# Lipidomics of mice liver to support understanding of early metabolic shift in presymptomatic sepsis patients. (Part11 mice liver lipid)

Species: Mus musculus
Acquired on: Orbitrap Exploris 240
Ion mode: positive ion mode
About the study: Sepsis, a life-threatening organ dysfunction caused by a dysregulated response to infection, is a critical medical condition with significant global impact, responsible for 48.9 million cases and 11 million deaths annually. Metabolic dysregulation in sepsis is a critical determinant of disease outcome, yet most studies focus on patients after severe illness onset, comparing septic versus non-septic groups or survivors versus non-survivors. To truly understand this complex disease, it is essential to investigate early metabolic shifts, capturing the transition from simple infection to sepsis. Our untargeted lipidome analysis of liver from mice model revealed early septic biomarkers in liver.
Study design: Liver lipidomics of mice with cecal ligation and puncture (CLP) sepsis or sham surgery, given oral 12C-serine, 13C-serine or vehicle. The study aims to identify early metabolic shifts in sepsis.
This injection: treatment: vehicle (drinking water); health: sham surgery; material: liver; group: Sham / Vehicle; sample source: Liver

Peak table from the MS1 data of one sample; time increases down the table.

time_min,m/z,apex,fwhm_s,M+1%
13.61,429.089,2.5e6,4,36
13.61,1370.363,2.4e6,5,72
13.61,227.451,2.1e6,3,-
13.61,287.086,2.1e6,3,-
13.61,225.043,1.9e6,5,-
13.61,287.336,1.7e6,3,-
13.61,286.577,1.7e6,3,-
13.61,287.077,1.6e6,4,-
13.61,445.120,1.5e6,5,-
13.61,1198.339,1.4e6,3,107
13.61,360.363,1.4e6,32,-
13.62,1187.352,4.7e6,5,-
13.62,1148.109,4.6e6,4,-
13.62,286.587,1.7e6,4,-
13.62,286.827,1.7e6,4,-
13.62,415.037,1.4e6,5,-
13.62,903.652,1.3e6,5,-
13.62,851.640,1.3e6,4,-
13.62,1222.249,1.2e6,12,-
13.62,283.030,1.1e6,5,-
13.62,287.327,1.0e6,3,-
13.63,1250.283,4.6e6,10,94
13.63,696.238,1.4e6,3,-
13.64,1161.342,2.0e6,4,-
13.64,819.192,1.5e6,3,-
13.64,891.228,1.0e6,3,-
13.65,1163.281,3.6e6,5,105
13.65,586.541,3.0e6,3,-
13.65,1162.279,2.9e6,5,-
13.65,981.333,2.9e6,3,81
13.65,1120.223,2.3e6,3,59
13.65,817.193,2.1e6,3,-
13.65,1160.001,1.9e6,3,-
13.65,1297.344,1.8e6,9,103
13.65,1177.290,1.7e6,4,94
13.65,889.231,1.6e6,2,-
13.65,931.223,1.1e6,3,-
13.65,1140.255,1.1e6,5,-
13.65,1255.282,8.8e5,6,-
13.66,816.648,4.1e6,8,50
13.66,607.470,2.8e6,3,45
13.66,551.503,1.9e6,4,-
13.66,1296.343,1.3e6,9,-
13.66,1000.288,1.1e6,5,-
13.66,1155.188,9.6e5,3,111
13.66,1211.274,8.2e5,10,-
13.66,1224.326,5.6e5,4,-
13.66,1103.195,4.2e5,4,-
13.67,1132.274,4.2e6,5,112
13.67,1084.343,7.0e5,3,107
13.67,371.241,4.8e5,9,-
13.67,742.633,3.7e5,3,-
13.67,702.213,3.3e5,14,-
13.68,708.512,1.8e6,17,-
13.68,722.528,1.6e6,16,-
13.68,1186.019,1.1e6,3,87
13.69,1414.222,1.2e6,4,128
13.69,1326.228,7.9e5,3,-
13.69,1267.262,6.1e5,3,-
13.69,1326.313,4.6e5,3,58
13.69,782.606,3.5e5,3,-
13.70,1442.256,4.1e6,5,126
13.70,640.584,2.9e6,7,46
13.70,654.603,2.4e6,4,45
13.70,313.274,9.1e5,5,-
13.70,1429.240,8.0e5,5,109
13.70,1268.249,7.0e5,6,112
13.70,679.482,6.5e5,3,-
13.70,668.618,6.2e5,5,38
13.70,747.469,4.4e5,3,-
13.70,228.105,3.8e5,10,-
13.72,663.454,3.3e6,57,-
13.72,577.519,1.8e6,3,33
13.72,595.530,1.4e6,3,30
13.72,339.289,1.0e6,7,27
13.72,675.472,4.3e5,3,-
13.72,341.306,3.9e5,3,-
13.72,628.195,3.9e5,14,-
13.72,765.576,3.4e5,14,-
13.73,690.603,3.3e6,4,50
13.73,704.619,2.4e6,4,44
13.73,680.480,2.2e6,35,-
13.73,1262.050,1.7e6,3,67
13.73,1346.239,7.5e5,15,-
13.73,389.397,5.9e5,16,-
13.73,1117.349,5.7e5,7,-
13.73,718.634,4.4e5,3,-
13.73,1289.270,4.0e5,14,-
13.73,1400.304,3.5e5,8,129
13.73,729.498,3.2e5,4,-
13.74,950.325,3.0e6,3,70
13.74,1324.174,2.8e6,3,107
13.74,1339.190,2.0e6,3,105
13.74,1338.190,1.5e6,3,-
13.74,964.337,1.2e6,4,80
13.74,1176.280,1.1e6,3,-
13.74,979.355,1.0e6,3,-
13.74,978.353,1.0e6,3,-
13.74,1238.049,9.2e5,3,79
13.74,688.585,7.0e5,3,69
13.74,1288.065,6.5e5,3,65
13.74,892.679,6.3e5,5,60
13.74,1319.074,6.3e5,3,88
13.74,1114.353,5.9e5,7,-
13.74,1317.074,4.8e5,3,96
13.74,1348.236,3.7e5,15,-
13.74,682.487,3.5e5,14,-
13.74,440.358,3.5e5,10,-
13.74,1130.362,3.3e5,4,-
13.75,866.663,9.1e5,5,53
13.75,1304.102,5.5e5,3,-
13.75,1101.211,3.8e5,8,-
13.75,751.560,3.8e5,9,-
13.75,1264.345,3.7e5,7,-
13.75,759.567,3.4e5,7,-
13.76,929.223,3.0e6,4,-
13.76,931.221,2.8e6,4,56
13.76,908.279,1.9e6,7,-
13.76,909.279,1.8e6,8,-
13.76,910.277,1.7e6,8,53
13.76,664.457,1.5e6,35,-
13.76,1208.283,1.4e6,8,91
13.76,680.619,1.3e6,4,38
13.76,709.514,1.1e6,15,-
13.76,693.568,1.1e6,4,41
13.76,603.534,9.8e5,4,38
13.76,1264.062,8.5e5,5,74
13.76,939.288,4.5e5,3,56
13.76,624.236,3.9e5,14,-
13.76,938.290,3.8e5,3,-
13.76,484.385,3.3e5,11,-
13.76,850.259,3.0e5,8,-
13.77,659.501,4.2e6,4,50
13.77,889.233,4.0e6,4,81
13.77,1133.274,3.2e6,6,-
13.77,930.218,2.9e6,4,-
13.77,945.199,2.6e6,4,91
13.77,1446.159,1.9e6,6,142
13.77,1243.172,1.8e6,9,41
13.77,666.604,1.4e6,5,52
13.77,817.193,1.1e6,4,-
13.77,819.192,7.3e5,4,54
13.77,951.281,6.7e5,3,-
13.77,848.272,5.6e5,4,-
13.77,711.515,5.1e5,5,37
13.77,621.546,4.8e5,4,-
13.77,1042.225,4.5e5,10,-
13.77,1159.179,3.7e5,8,-
13.78,1023.218,9.3e5,4,102
13.79,1115.319,1.0e6,3,-
13.79,681.483,9.4e5,16,-
13.79,1043.227,5.6e5,14,88
13.79,1462.210,4.7e5,8,123
13.80,1224.325,9.1e5,3,63
13.80,774.602,7.1e5,5,51
13.80,1087.282,6.2e5,5,81
13.80,1222.327,5.9e5,4,118
13.80,1086.282,5.2e5,5,-
13.80,1100.299,4.9e5,9,-
13.80,679.671,4.0e5,3,-
13.80,570.458,3.2e5,13,-
13.81,602.587,2.3e6,4,47
13.81,594.582,2.1e6,5,45
13.81,693.687,2.0e6,4,50
13.81,616.564,1.4e6,4,36
13.81,576.572,8.7e5,4,-
13.81,658.553,7.1e5,4,-
13.81,667.671,6.1e5,3,-
13.81,1347.238,5.1e5,15,-
13.82,1371.164,1.2e6,3,92
13.82,1370.164,8.4e5,3,-
13.82,1207.320,7.1e5,3,-
13.82,868.681,6.5e5,5,67
13.82,1426.225,5.9e5,3,129
13.82,1206.321,4.8e5,3,-
13.83,810.682,2.4e6,4,58
13.83,1142.220,2.3e6,3,108
13.83,1218.256,2.2e6,6,110
13.83,832.663,2.1e6,4,47
13.83,1108.398,2.0e6,3,101
13.83,1257.106,1.8e6,5,121
13.83,1039.250,1.2e6,3,79
13.83,1244.135,1.1e6,3,93
13.83,1118.331,1.1e6,5,52
13.83,696.239,6.6e5,3,-
13.83,1197.138,6.4e5,5,119
13.83,300.145,5.9e5,16,-
13.83,1101.303,5.2e5,7,-
13.83,1114.189,5.2e5,3,78
13.83,224.128,4.6e5,16,-
13.83,1085.184,4.3e5,3,-
13.83,1095.216,4.0e5,3,-
13.83,1308.256,3.9e5,5,-
13.83,816.702,3.5e5,3,-
13.83,1122.225,3.2e5,3,-
13.83,759.569,3.1e5,4,-
13.85,1278.223,4.3e6,4,103
13.85,1204.240,3.7e6,6,-
13.85,1102.316,1.8e6,4,-
13.85,1104.316,1.6e6,3,65
13.85,842.664,1.4e6,5,62
13.85,1263.193,1.3e6,4,-
13.85,1158.363,1.2e6,5,110
13.85,1262.192,7.9e5,7,-
13.85,1202.226,7.9e5,5,115
13.85,950.199,6.1e5,5,78
13.85,1044.229,4.1e5,3,-
13.85,1083.185,3.7e5,5,-
13.85,1461.212,3.5e5,8,-
13.85,1174.284,3.2e5,3,-
13.86,669.543,3.1e6,4,45
13.86,784.666,1.2e6,5,57
13.86,806.647,1.2e6,3,49
13.86,1271.262,9.3e5,5,-
13.86,1323.328,7.9e5,5,113
13.86,950.801,3.7e5,3,-
13.86,565.567,3.6e5,14,-
13.86,1192.237,3.2e5,13,107
13.87,1445.382,3.6e6,3,130
13.87,1444.381,2.4e6,4,-
13.87,1055.223,2.2e6,3,86
13.87,1054.221,2.1e6,3,-
13.87,1068.239,1.2e6,3,98
13.87,685.517,1.1e6,3,47
13.87,1052.209,9.1e5,3,-
13.87,764.574,6.7e5,15,-
13.87,1272.247,6.2e5,7,-
13.87,665.461,3.8e5,14,-
13.87,549.507,3.5e5,13,-
13.87,638.656,3.3e5,7,-
13.87,739.551,3.2e5,14,-
13.88,1284.278,1.3e6,16,-
13.88,685.436,9.1e5,16,-
13.89,698.255,3.3e6,4,69
13.89,628.603,3.0e6,4,42
13.89,719.702,2.9e6,4,54
13.89,684.570,1.3e6,3,-
13.89,1115.360,9.8e5,5,-
13.89,1210.274,8.9e5,3,-
13.89,1158.182,4.4e5,9,-
13.89,1327.314,4.2e5,7,95
13.90,620.598,4.7e6,3,42
13.90,642.580,3.0e6,3,48
13.91,1285.273,1.8e6,35,-
13.92,738.549,2.3e6,59,-
13.92,1230.332,2.1e6,4,-
13.92,227.451,1.5e6,6,-
13.92,225.043,1.4e6,5,-
13.93,359.028,4.3e6,5,37
13.93,355.070,4.1e6,5,29
13.93,1221.109,4.0e6,3,-
13.93,1172.307,3.9e6,4,110
13.93,1176.300,3.7e6,5,85
13.93,299.062,3.2e6,5,-
13.93,1205.326,3.2e6,3,73
13.93,1310.195,3.0e6,4,118
13.93,268.979,3.0e6,5,-
13.93,1087.323,2.9e6,3,77
13.93,285.010,2.8e6,5,-
13.93,1162.283,2.4e6,5,89
13.93,1086.321,2.0e6,3,-
13.93,305.342,2.0e6,4,-
13.93,305.591,1.7e6,4,-
13.93,445.120,1.7e6,4,-
13.93,308.026,1.6e6,3,-
13.93,371.101,1.5e6,5,-
13.93,1236.360,1.5e6,4,-
13.93,305.841,1.5e6,3,-
13.93,1366.259,1.4e6,3,134
13.93,305.092,1.3e6,4,-
13.93,1388.288,1.2e6,7,-
13.93,1340.336,1.1e6,8,-
13.93,1344.333,1.1e6,6,-
13.93,300.061,1.0e6,4,-
13.93,288.922,1.0e6,32,-
13.93,227.448,9.3e5,5,-
13.93,684.203,7.9e5,24,-
13.94,1246.360,2.3e6,3,-
13.94,1287.271,1.8e6,16,67
13.94,1373.360,1.2e6,10,-
13.94,429.089,1.2e6,4,-
13.94,1235.358,1.1e6,5,-
13.94,344.976,8.8e5,4,-
13.94,686.440,7.4e5,24,-
13.95,1138.252,3.8e6,6,26
13.97,1331.226,4.5e6,16,57
13.97,963.253,2.1e6,3,95
13.97,937.307,1.9e6,3,-
13.97,999.290,1.9e6,4,-
13.97,1387.290,1.9e6,6,-
13.97,564.644,1.6e6,3,-
13.97,1140.206,1.4e6,6,108
13.97,1279.224,1.2e6,3,-
13.97,1156.184,1.1e6,6,73
13.97,1155.183,8.5e5,3,-
13.97,1281.312,6.7e5,7,110
13.98,1382.290,4.6e6,8,-
13.98,820.224,4.5e6,3,50
13.98,1082.379,3.5e6,3,91
13.98,982.296,3.0e6,3,67
13.98,1041.191,2.5e6,3,85
13.98,1265.207,2.5e6,2,-
13.98,938.305,2.1e6,3,48
13.98,1298.230,2.0e6,3,-
13.98,1041.219,1.9e6,2,-
13.98,936.305,1.9e6,3,-
13.98,1280.223,1.8e6,3,85
13.98,1081.362,1.7e6,2,-
13.98,1242.172,1.6e6,3,-
13.98,269.226,1.3e6,3,-
13.98,1251.226,1.2e6,4,-
13.98,1308.297,9.8e5,4,92
13.99,1443.256,4.3e6,8,105
13.99,1113.339,4.2e6,3,92
13.99,1112.339,3.6e6,3,-
13.99,1442.256,2.9e6,9,-
13.99,1286.271,2.0e6,29,-
13.99,1284.271,1.3e6,13,-
13.99,709.515,8.6e5,14,-
13.99,685.517,7.4e5,3,-
13.99,1430.239,5.9e5,9,-
14.00,1322.324,2.3e6,7,130
14.00,664.587,2.0e6,5,53
14.00,669.543,1.7e6,4,-
14.00,1253.217,8.0e5,3,-
14.00,744.242,6.2e5,4,-
14.01,1116.341,2.4e6,12,82
14.01,1073.305,1.5e6,7,-
14.01,967.317,1.0e6,5,75
14.01,966.316,8.8e5,5,-
14.01,300.145,6.3e5,12,-
14.01,1158.364,6.0e5,5,115
14.01,745.243,5.1e5,3,-
14.01,624.236,4.7e5,11,-
14.01,482.405,4.5e5,10,-
14.02,723.531,7.9e5,14,-
14.02,1177.035,7.0e5,3,-
14.02,1289.270,5.4e5,6,-
14.02,1217.238,5.2e5,3,-
14.02,1177.070,4.4e5,3,-
14.02,1344.240,3.6e5,3,-
14.02,631.528,3.4e5,3,-
14.03,1218.256,4.6e6,4,114
14.03,1080.235,2.9e6,5,91
14.03,1102.318,2.7e6,5,93
14.03,1208.296,2.7e6,3,-
14.03,1079.238,2.5e6,4,-
14.03,1203.225,2.1e6,4,-
14.03,1095.216,2.0e6,5,96
14.03,1202.225,1.7e6,4,-
14.03,1198.139,1.7e6,5,112
14.03,1197.139,1.3e6,8,-
14.03,1039.250,9.0e5,4,-
14.03,593.598,7.9e5,5,47
14.03,949.200,7.2e5,4,70
14.03,1185.167,6.0e5,5,69
14.03,1280.312,5.5e5,7,-
14.03,810.598,3.7e5,5,-
14.03,1071.133,3.5e5,3,-
14.03,1100.303,3.4e5,3,-
14.03,654.567,3.0e5,5,-
14.04,1161.184,1.3e6,4,65
14.04,1159.183,1.2e6,4,93
14.04,1370.363,7.4e5,6,123
14.04,1123.191,6.5e5,3,-
14.04,1042.252,6.0e5,2,-
14.04,666.687,5.5e5,7,58
14.04,1101.305,5.5e5,5,-
14.04,925.271,3.0e5,5,-
14.05,1136.345,6.3e5,4,-
14.05,1190.377,4.3e5,3,-
14.05,1345.239,4.1e5,8,-
14.05,971.223,4.0e5,3,-
14.05,1022.288,3.6e5,3,-
14.05,226.952,3.5e5,11,-
14.05,1297.286,3.5e5,3,-
14.06,966.225,2.2e6,4,97
14.06,1023.290,3.9e5,3,-
14.06,1133.275,3.6e5,10,-
14.07,1001.288,8.6e5,3,-
14.08,722.528,1.4e6,13,-
14.08,269.226,1.3e6,4,-
14.08,666.640,4.2e5,5,-
14.08,548.459,3.2e5,3,-
14.10,616.603,1.3e6,4,40
14.10,1143.265,1.2e6,4,-
14.10,1140.213,9.9e5,6,-
14.11,634.613,4.2e6,4,43
14.11,1158.289,3.5e6,4,108
14.11,656.595,3.0e6,4,47
14.11,1355.254,1.3e6,8,100
14.11,707.703,1.1e6,4,56
14.11,1137.171,1.1e6,5,104
14.11,1155.184,6.0e5,6,-
14.11,1213.250,4.7e5,5,80
14.11,1157.270,3.6e5,3,-
14.11,1296.353,3.2e5,3,-
14.11,1432.329,3.2e5,5,-
14.12,1191.313,2.5e6,5,89
14.12,1190.309,2.0e6,5,-
